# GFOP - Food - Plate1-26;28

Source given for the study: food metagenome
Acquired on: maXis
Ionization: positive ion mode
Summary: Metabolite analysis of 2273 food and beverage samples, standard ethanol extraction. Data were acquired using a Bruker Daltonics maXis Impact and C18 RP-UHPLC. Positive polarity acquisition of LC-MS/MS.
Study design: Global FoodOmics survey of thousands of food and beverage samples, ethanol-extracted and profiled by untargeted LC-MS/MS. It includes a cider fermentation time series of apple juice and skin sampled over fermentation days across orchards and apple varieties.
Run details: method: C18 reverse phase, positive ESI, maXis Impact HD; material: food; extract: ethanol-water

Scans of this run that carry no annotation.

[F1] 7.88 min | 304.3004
(80.0493 : 13)
(149.0010 : 4)
(304.2995 : 100)

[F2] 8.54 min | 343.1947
(105.0341 : 5)
(147.0128 : 3)
(189.0457 : 3)
(211.0667 : 5)
(213.1167 : 3)
(343.1953 : 100)

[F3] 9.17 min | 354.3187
(86.0952 : 9)
(113.0780 : 4)
(124.9986 : 16)
(184.0735 : 100)
(185.0754 : 5)
(256.2627 : 4)
(264.2685 : 75)
(265.2711 : 12)

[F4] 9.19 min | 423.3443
(184.0729 : 7)
(423.3459 : 100)

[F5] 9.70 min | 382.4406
(382.4412 : 100)

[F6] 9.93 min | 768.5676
(184.0732 : 100)
(185.0775 : 6)
(625.5153 : 6)
(626.5193 : 2)
(627.5335 : 23)
(628.5373 : 11)
(629.5492 : 4)
(765.5106 : 2)

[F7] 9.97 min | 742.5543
(184.0735 : 100)
(185.0763 : 5)
(601.5190 : 22)
(602.5214 : 10)
(603.5307 : 3)

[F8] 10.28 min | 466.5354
(464.5176 : 4)
(466.5356 : 100)

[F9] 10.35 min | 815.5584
(146.9823 : 4)
(184.0732 : 100)
(185.0757 : 11)
(186.0775 : 6)
(186.1256 : 3)
(337.1047 : 3)
(563.3727 : 4)
(673.5176 : 4)
(674.5186 : 3)
(677.5496 : 3)
(753.4814 : 3)
(812.5620 : 3)
(812.5936 : 3)
(815.5621 : 77)

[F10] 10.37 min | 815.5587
(86.0978 : 3)
(117.0887 : 3)
(146.9809 : 3)
(157.0987 : 3)
(184.0735 : 100)
(185.0750 : 5)
(186.0827 : 3)
(389.2564 : 3)
(447.2897 : 4)
(673.5212 : 4)
(677.5450 : 4)
(753.4795 : 3)
(812.6089 : 3)
(815.5580 : 53)

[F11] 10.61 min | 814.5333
(87.0422 : 3)
(184.0730 : 91)
(185.0754 : 9)
(264.2650 : 6)
(475.2836 : 4)
(591.3609 : 6)
(627.5350 : 8)
(628.5399 : 6)
(649.4094 : 3)
(765.5005 : 4)
(810.5989 : 3)
(811.5936 : 4)
(812.5179 : 23)
(814.5340 : 100)

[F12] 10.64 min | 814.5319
(157.1284 : 4)
(167.9753 : 4)
(184.0730 : 100)
(185.0770 : 9)
(186.0763 : 7)
(264.2700 : 10)
(475.2852 : 4)
(614.6222 : 5)
(627.5352 : 4)
(791.5305 : 4)
(792.0256 : 6)
(811.5928 : 5)
(812.5142 : 31)
(814.5333 : 96)

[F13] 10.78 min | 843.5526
(184.0741 : 5)
(337.1043 : 2)
(417.2549 : 4)
(475.2935 : 5)
(533.3337 : 5)
(591.3703 : 5)
(705.5812 : 4)
(765.5026 : 3)
(843.5553 : 100)

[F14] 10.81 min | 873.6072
(184.0748 : 10)
(190.9041 : 8)
(679.4635 : 5)
(873.6037 : 100)

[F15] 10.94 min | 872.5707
(184.0739 : 5)
(417.2534 : 2)
(475.2884 : 5)
(533.3193 : 2)
(575.5050 : 3)
(591.3692 : 6)
(592.3788 : 2)
(628.5424 : 3)
(649.4037 : 3)
(707.4543 : 3)
(765.5029 : 3)
(870.1063 : 3)
(870.6099 : 3)
(872.5746 : 100)

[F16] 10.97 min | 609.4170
(609.0683 : 4)
(609.4102 : 100)
(609.7475 : 83)

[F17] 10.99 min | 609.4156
(190.9037 : 4)
(203.0547 : 5)
(264.2719 : 5)
(313.1989 : 5)
(609.4089 : 100)

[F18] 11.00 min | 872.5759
(190.9019 : 4)
(284.0002 : 8)
(417.2419 : 4)
(575.5037 : 5)
(649.3896 : 4)
(838.4269 : 5)
(857.4655 : 4)
(872.5734 : 100)

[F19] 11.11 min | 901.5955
(87.0447 : 4)
(305.9803 : 2)
(417.2448 : 2)
(475.2848 : 2)
(533.3274 : 3)
(591.3716 : 4)
(707.4442 : 5)
(708.4598 : 2)
(823.5087 : 2)
(879.5724 : 2)
(881.5801 : 2)
(899.1011 : 2)
(899.6241 : 3)
(901.5939 : 100)

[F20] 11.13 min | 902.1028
(87.0428 : 2)
(200.1200 : 2)
(305.9857 : 3)
(417.2464 : 3)
(475.2884 : 5)
(533.3113 : 2)
(533.3412 : 3)
(534.3307 : 2)
(591.3845 : 4)
(707.4588 : 5)
(823.5410 : 4)
(899.1192 : 3)
(900.1251 : 3)
(902.0977 : 100)

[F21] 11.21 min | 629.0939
(313.1970 : 3)
(380.2449 : 3)
(447.2997 : 4)
(467.3106 : 3)
(585.5309 : 4)
(621.4203 : 3)
(629.0945 : 100)

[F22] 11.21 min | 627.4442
(389.2486 : 12)
(447.2956 : 14)
(487.3242 : 8)
(542.0117 : 14)
(560.0093 : 9)
(563.3754 : 12)
(623.0327 : 9)
(624.0322 : 100)
(625.0413 : 13)
(625.3741 : 8)

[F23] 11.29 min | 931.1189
(99.0826 : 2)
(184.0719 : 6)
(200.1203 : 2)
(417.2505 : 3)
(533.3288 : 2)
(591.3655 : 3)
(649.4106 : 4)
(762.5027 : 2)
(765.4968 : 5)
(781.5505 : 3)
(823.5355 : 2)
(928.1432 : 2)
(928.6387 : 4)
(931.1178 : 100)

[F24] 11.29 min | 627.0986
(467.3125 : 9)
(623.0333 : 13)
(624.0354 : 100)
(624.3901 : 8)
(625.0399 : 20)

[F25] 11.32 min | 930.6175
(87.0431 : 4)
(184.0734 : 16)
(200.1210 : 3)
(261.1725 : 3)
(475.2988 : 6)
(533.3320 : 5)
(591.3665 : 3)
(649.4230 : 3)
(759.5762 : 5)
(765.4980 : 5)
(780.5505 : 3)
(928.1305 : 3)
(928.6353 : 4)
(930.6174 : 100)

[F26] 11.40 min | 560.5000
(559.5196 : 11)
(560.3870 : 3)
(560.5016 : 100)

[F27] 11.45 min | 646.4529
(337.1053 : 100)
(351.2224 : 44)
(409.2617 : 80)
(423.2640 : 64)
(447.2905 : 55)
(505.3331 : 68)
(563.3806 : 55)
(621.4179 : 49)

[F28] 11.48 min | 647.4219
(337.0993 : 14)
(351.2233 : 6)
(409.2679 : 6)
(438.2871 : 7)
(447.2947 : 7)
(452.2878 : 6)
(467.3105 : 11)
(481.3004 : 6)
(496.3285 : 8)
(505.3340 : 8)
(533.3349 : 6)
(632.4222 : 15)
(632.7493 : 7)
(647.4232 : 100)

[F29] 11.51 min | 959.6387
(99.0800 : 4)
(157.1238 : 6)
(417.2449 : 5)
(475.2888 : 7)
(591.3744 : 7)
(592.3813 : 4)
(649.4113 : 5)
(650.4127 : 3)
(766.5167 : 3)
(790.5419 : 7)
(881.5828 : 5)
(957.1602 : 5)
(957.6609 : 5)
(959.6373 : 100)

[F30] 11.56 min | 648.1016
(264.2702 : 6)
(337.1085 : 6)
(338.1045 : 4)
(409.7714 : 4)
(438.2971 : 4)
(632.0991 : 4)
(648.1040 : 100)

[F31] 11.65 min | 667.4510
(258.1625 : 3)
(311.2934 : 3)
(447.2972 : 4)
(452.7878 : 4)
(475.2870 : 4)
(510.8269 : 3)
(646.4399 : 3)
(649.4168 : 3)
(651.7625 : 4)
(667.4468 : 100)

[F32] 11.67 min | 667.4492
(135.0016 : 3)
(423.2618 : 3)
(447.2900 : 5)
(467.3106 : 3)
(533.3345 : 4)
(591.3699 : 3)
(651.4295 : 4)
(651.7700 : 6)
(652.0968 : 3)
(667.4482 : 100)

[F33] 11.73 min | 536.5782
(135.0034 : 7)
(203.0534 : 12)
(282.2761 : 3)
(284.2974 : 6)
(318.7861 : 5)
(336.8021 : 4)
(381.7999 : 6)
(408.7751 : 4)
(426.8005 : 6)
(536.5770 : 100)

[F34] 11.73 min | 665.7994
(135.0050 : 70)
(244.1698 : 63)
(380.2393 : 57)
(389.2552 : 60)
(409.2748 : 88)
(467.3101 : 60)
(475.2912 : 100)
(533.3290 : 70)
(591.3634 : 60)
(621.4186 : 58)
(649.4185 : 74)
(651.4449 : 85)
(651.7656 : 90)
(652.1008 : 76)

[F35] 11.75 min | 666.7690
(135.0038 : 4)
(175.1336 : 5)
(394.2437 : 5)
(409.2584 : 5)
(409.7678 : 4)
(417.2493 : 6)
(438.2906 : 8)
(452.2872 : 5)
(475.2845 : 5)
(505.3365 : 7)
(563.3764 : 4)
(651.4365 : 10)
(652.4391 : 5)
(666.7701 : 100)

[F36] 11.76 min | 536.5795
(135.0030 : 4)
(203.0525 : 10)
(284.2964 : 3)
(336.7998 : 3)
(426.8042 : 4)
(471.8127 : 3)
(536.5760 : 100)

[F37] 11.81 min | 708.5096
(203.0523 : 7)
(439.1958 : 9)
(495.2661 : 50)
(496.2698 : 20)
(551.3286 : 83)
(552.3355 : 31)
(553.3298 : 8)
(607.3908 : 98)
(608.3948 : 38)
(609.3975 : 9)
(663.4558 : 100)
(664.4566 : 52)
(665.4617 : 17)
(708.5060 : 8)

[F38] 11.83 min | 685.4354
(685.2665 : 1)
(685.4359 : 100)

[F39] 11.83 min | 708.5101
(439.2054 : 10)
(495.2673 : 53)
(496.2749 : 21)
(551.3269 : 95)
(552.3329 : 32)
(607.3900 : 90)
(608.3961 : 36)
(609.4007 : 8)
(663.4530 : 100)
(664.4558 : 48)
(665.4692 : 14)
(705.4794 : 8)
(706.1400 : 9)
(708.5189 : 7)

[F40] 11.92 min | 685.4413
(87.0444 : 10)
(135.0023 : 12)
(365.2288 : 9)
(417.2442 : 13)
(452.7871 : 8)
(475.2902 : 9)
(481.3094 : 11)
(510.3142 : 8)
(539.3431 : 9)
(591.3729 : 9)
(649.4199 : 13)
(670.7854 : 12)
(671.1248 : 16)
(685.4332 : 100)

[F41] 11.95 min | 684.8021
(87.0447 : 71)
(229.1443 : 76)
(359.2026 : 60)
(409.2751 : 75)
(417.2479 : 90)
(452.2848 : 100)
(475.2885 : 76)
(510.3246 : 57)
(533.3353 : 69)
(559.5147 : 57)
(591.3714 : 75)
(649.4081 : 89)
(670.7889 : 87)
(671.1077 : 98)

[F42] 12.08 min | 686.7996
(409.2728 : 2)
(438.7844 : 3)
(447.2946 : 5)
(467.3079 : 3)
(621.4153 : 3)
(679.4670 : 3)
(686.7991 : 100)

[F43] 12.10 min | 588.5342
(587.4566 : 2)
(587.5491 : 17)
(588.5342 : 100)

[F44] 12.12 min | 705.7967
(417.2442 : 6)
(452.2889 : 7)
(591.3699 : 6)
(649.4204 : 5)
(691.1176 : 6)
(705.8011 : 100)

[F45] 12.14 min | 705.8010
(481.2932 : 4)
(510.3262 : 6)
(533.3358 : 4)
(641.5174 : 6)
(649.4178 : 6)
(650.4051 : 5)
(687.1313 : 8)
(687.8267 : 4)
(690.1346 : 11)
(690.4634 : 9)
(690.7999 : 8)
(705.8018 : 100)

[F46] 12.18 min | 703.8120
(134.9984 : 30)
(394.2415 : 51)
(417.2538 : 34)
(452.2874 : 29)
(475.2884 : 53)
(510.8292 : 30)
(533.3320 : 49)
(649.4147 : 36)
(650.4267 : 30)
(690.1296 : 55)
(690.4594 : 100)
(690.7933 : 30)

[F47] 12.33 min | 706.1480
(438.2919 : 4)
(706.1484 : 100)

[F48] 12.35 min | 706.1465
(184.0780 : 3)
(351.2297 : 3)
(371.2447 : 3)
(380.2496 : 3)
(409.2639 : 3)
(409.7679 : 4)
(438.7995 : 3)
(467.3130 : 5)
(496.3261 : 3)
(621.4279 : 5)
(679.4595 : 4)
(690.4642 : 3)
(704.5046 : 4)
(706.1484 : 100)

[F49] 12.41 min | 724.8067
(685.4420 : 21)
(686.4318 : 8)
(706.1421 : 9)
(710.1519 : 7)
(724.8109 : 100)

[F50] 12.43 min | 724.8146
(394.2437 : 8)
(417.2409 : 9)
(423.2492 : 7)
(452.2856 : 8)
(475.2913 : 9)
(510.8282 : 7)
(533.3278 : 8)
(685.4369 : 15)
(686.4424 : 8)
(706.1483 : 13)
(706.4832 : 9)
(709.4868 : 10)
(709.8038 : 18)
(724.8104 : 100)

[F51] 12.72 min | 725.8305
(135.0028 : 5)
(389.2515 : 3)
(685.4407 : 6)
(725.8310 : 100)

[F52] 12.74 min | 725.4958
(438.2860 : 4)
(447.3053 : 4)
(496.3287 : 5)
(686.4413 : 4)
(725.4958 : 100)

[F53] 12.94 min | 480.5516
(135.0033 : 9)
(176.0669 : 6)
(184.9786 : 5)
(478.5355 : 6)
(480.5529 : 100)

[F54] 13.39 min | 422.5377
(131.0012 : 100)
(149.0107 : 67)
(167.0266 : 21)
(297.4876 : 16)
(327.4928 : 17)
(376.5159 : 40)

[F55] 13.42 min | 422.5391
(112.9885 : 14)
(131.0005 : 100)
(149.0114 : 62)
(167.0218 : 18)
(289.9412 : 11)
(290.9258 : 13)

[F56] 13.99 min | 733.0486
(131.0029 : 35)
(149.0117 : 32)
(167.0226 : 26)
(363.9898 : 14)
(377.0180 : 69)
(622.0318 : 96)
(623.0376 : 30)
(644.0106 : 100)
